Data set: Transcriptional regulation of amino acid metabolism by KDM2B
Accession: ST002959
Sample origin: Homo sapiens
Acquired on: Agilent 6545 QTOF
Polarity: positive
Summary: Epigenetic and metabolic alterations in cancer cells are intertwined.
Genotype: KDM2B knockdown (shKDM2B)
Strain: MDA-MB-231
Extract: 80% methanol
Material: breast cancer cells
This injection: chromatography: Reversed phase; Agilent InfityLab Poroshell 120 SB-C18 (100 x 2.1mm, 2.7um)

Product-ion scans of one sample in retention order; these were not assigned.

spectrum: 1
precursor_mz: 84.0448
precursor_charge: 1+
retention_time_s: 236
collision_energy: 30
moz: [84.0455, 56.0503, 55.0553, 71.9525]
i: [100, 19, 2, 1]

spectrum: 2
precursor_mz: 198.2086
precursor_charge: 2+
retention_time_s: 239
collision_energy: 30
moz: [58.0660, 140.1440, 120.0812, 256.2750, 74.0972, 166.0869, 198.2077, 282.2888, 100.0760, 257.2785, 141.1471, 107.0859, 72.0452, 69.0707]
i: [100, 92, 84, 72, 37, 35, 21, 13, 11, 11, 8, 8, 8, 8]

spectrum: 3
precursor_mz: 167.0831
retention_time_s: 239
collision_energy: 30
moz: [120.0812, 121.0846, 131.0497, 149.0593]
i: [100, 18, 4, 2]

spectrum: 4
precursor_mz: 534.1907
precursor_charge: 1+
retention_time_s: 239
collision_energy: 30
moz: [369.1118, 222.0430, 240.0530, 370.1164, 351.1010, 204.0323, 223.0478, 387.1252, 120.0813, 166.0872]
i: [100, 48, 20, 9, 7, 6, 4, 3, 3, 2]

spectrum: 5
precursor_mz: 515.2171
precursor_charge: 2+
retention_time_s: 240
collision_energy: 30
moz: [369.1113, 166.0870, 120.0812, 370.1161, 661.0309, 718.9856, 222.0434, 827.0592, 88.6221, 138.2671, 132.0558, 293.6942, 73.0183, 149.9663]
i: [100, 95, 56, 17, 12, 12, 11, 11, 11, 10, 10, 9, 9, 9]

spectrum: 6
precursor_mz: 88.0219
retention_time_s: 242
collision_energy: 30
moz: [70.0662, 72.9988, 69.0707, 56.0506, 68.0504]
i: [100, 10, 4, 3, 2]

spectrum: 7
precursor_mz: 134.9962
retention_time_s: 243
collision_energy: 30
moz: [84.9606, 107.0493, 95.0503, 53.0394, 91.0552, 81.9973]
i: [100, 83, 37, 19, 17, 11]

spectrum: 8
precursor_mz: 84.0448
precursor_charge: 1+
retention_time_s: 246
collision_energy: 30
moz: [84.0455, 56.0503, 55.0552, 71.9531]
i: [100, 20, 3, 1]

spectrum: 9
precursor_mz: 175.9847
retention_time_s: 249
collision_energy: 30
moz: [88.0222, 130.0326, 114.9571, 117.9800, 115.9643, 131.0362, 116.9718, 161.0092, 132.9671, 161.9690, 89.0255, 86.0069]
i: [100, 86, 13, 12, 7, 6, 6, 5, 5, 4, 4, 2]

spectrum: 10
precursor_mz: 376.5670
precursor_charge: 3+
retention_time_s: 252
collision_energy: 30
moz: [129.1023, 86.0969, 716.3958, 84.0812, 358.7046, 143.1176, 201.1227, 619.3480, 717.4156, 359.2067, 886.5027, 404.2607, 532.3119, 350.1979]
i: [100, 55, 54, 42, 37, 31, 20, 19, 17, 13, 10, 10, 9, 8]

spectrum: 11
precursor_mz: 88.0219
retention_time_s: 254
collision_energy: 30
moz: [70.0657, 72.9987, 69.0707, 56.0502]
i: [100, 8, 4, 3]

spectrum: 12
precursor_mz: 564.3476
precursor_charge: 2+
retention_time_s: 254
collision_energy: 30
moz: [129.1023, 716.4005, 886.5114, 887.5049, 717.3974, 815.4743, 84.0813, 327.2047, 242.1875, 228.1346, 313.2253, 299.2080, 412.2958, 718.4191]
i: [100, 88, 67, 26, 24, 22, 22, 21, 21, 17, 16, 10, 10, 9]

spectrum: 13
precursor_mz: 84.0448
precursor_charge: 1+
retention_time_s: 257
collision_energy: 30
moz: [84.0447, 56.0503, 55.0553, 71.9525]
i: [100, 19, 2, 1]

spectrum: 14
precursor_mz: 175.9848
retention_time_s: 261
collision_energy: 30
moz: [88.0222, 130.0326, 114.9571, 117.9800, 115.9642, 132.9670, 131.0361, 116.9718, 161.0085, 161.9690, 143.9592, 89.0257, 86.0062, 95.0160]
i: [100, 84, 19, 16, 12, 8, 6, 6, 5, 5, 4, 3, 3, 2]

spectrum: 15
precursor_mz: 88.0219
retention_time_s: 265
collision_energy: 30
moz: [70.0662, 72.9987, 69.0707, 68.0504, 56.0506]
i: [100, 8, 4, 3, 3]

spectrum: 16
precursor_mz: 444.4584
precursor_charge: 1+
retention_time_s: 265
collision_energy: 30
moz: [152.0569, 357.3543, 117.0738, 301.2903, 71.0863, 57.0709, 315.3073, 283.2817, 75.0271, 93.0376, 135.0834, 70.0662, 95.0160, 105.0737]
i: [100, 47, 46, 41, 40, 30, 21, 20, 19, 16, 16, 14, 14, 13]

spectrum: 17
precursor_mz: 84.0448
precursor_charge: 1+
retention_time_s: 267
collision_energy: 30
moz: [84.0447, 56.0503, 55.0552, 71.9525]
i: [100, 20, 2, 1]

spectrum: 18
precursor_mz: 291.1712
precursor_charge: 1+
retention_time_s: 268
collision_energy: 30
moz: [228.1048, 246.1129, 186.0926, 227.1086, 210.0932, 245.1202, 276.0781, 157.0665, 229.1084, 129.0719, 185.0975, 253.8800, 90.0556, 158.0984]
i: [100, 83, 21, 14, 13, 10, 9, 7, 6, 5, 5, 5, 5, 4]

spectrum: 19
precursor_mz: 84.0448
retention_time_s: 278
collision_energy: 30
moz: [84.0447, 56.0503, 55.0552, 71.9525]
i: [100, 21, 2, 1]

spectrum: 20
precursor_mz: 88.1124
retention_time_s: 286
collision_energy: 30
moz: [70.0657, 72.9987, 72.0451, 56.0503, 69.0707, 71.0692]
i: [100, 7, 4, 4, 2, 2]

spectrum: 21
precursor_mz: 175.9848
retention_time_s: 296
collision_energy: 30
moz: [88.0222, 130.0326, 114.9571, 117.9800, 115.9644, 116.9719, 161.0092, 132.9671, 161.9690, 131.0363, 143.9590, 133.9747, 86.0059, 89.0254]
i: [100, 80, 23, 22, 13, 10, 9, 8, 6, 5, 3, 3, 3, 3]

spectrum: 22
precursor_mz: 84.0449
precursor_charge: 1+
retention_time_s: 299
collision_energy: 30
moz: [84.0455, 56.0503, 55.0552, 71.0232, 71.9525]
i: [100, 20, 3, 1, 1]

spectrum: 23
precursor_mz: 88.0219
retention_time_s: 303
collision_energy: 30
moz: [70.0657, 72.9987, 69.0707, 56.0503]
i: [100, 10, 7, 5]

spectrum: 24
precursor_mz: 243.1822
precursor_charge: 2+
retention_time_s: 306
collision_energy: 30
moz: [102.0914, 302.1955, 243.1862, 123.1167, 62.0609, 70.0751, 424.3032, 229.9296, 303.1991, 57.0705, 95.0863, 225.1478, 124.1204, 81.0700]
i: [100, 80, 58, 35, 20, 19, 10, 9, 6, 6, 5, 5, 5, 4]

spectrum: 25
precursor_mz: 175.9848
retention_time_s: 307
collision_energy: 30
moz: [88.0222, 130.0326, 114.9571, 117.9801, 115.9643, 159.0472, 72.0817, 116.9717, 132.9673, 161.0090, 131.0359, 161.9692, 143.9589, 89.0256]
i: [100, 80, 22, 19, 15, 13, 10, 9, 9, 6, 6, 6, 4, 4]

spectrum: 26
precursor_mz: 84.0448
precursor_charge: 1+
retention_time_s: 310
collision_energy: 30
moz: [84.0455, 56.0503, 55.0553, 56.9656, 71.9525, 67.0552]
i: [100, 19, 3, 1, 1, 1]

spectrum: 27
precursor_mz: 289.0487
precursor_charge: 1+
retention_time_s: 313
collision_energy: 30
moz: [261.0532, 279.0645, 119.0863, 243.0430, 135.0801, 107.0502, 262.0565, 84.9605, 217.0638, 215.0487, 275.0714, 222.0434, 120.0887]
i: [100, 29, 28, 16, 9, 6, 5, 4, 3, 3, 3, 2, 2]

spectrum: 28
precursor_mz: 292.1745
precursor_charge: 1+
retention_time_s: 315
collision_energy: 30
moz: [70.8781, 224.8980, 213.0881, 88.0763, 206.8869, 149.0233, 191.0633, 140.8977, 188.0706]
i: [100, 58, 53, 44, 39, 38, 32, 32, 32]

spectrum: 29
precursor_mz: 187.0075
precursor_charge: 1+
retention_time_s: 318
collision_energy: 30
moz: [146.0607, 144.0804, 172.9926, 88.0222, 118.0652, 170.0609, 144.9981, 83.0862, 154.9815, 116.9670, 89.9405, 119.9504, 80.9456]
i: [100, 18, 15, 15, 6, 6, 4, 3, 3, 2, 2, 2, 2]

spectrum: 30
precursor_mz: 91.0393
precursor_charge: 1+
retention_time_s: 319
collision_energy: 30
moz: [72.0817, 70.0662, 59.0309, 52.0490]
i: [100, 12, 11, 8]
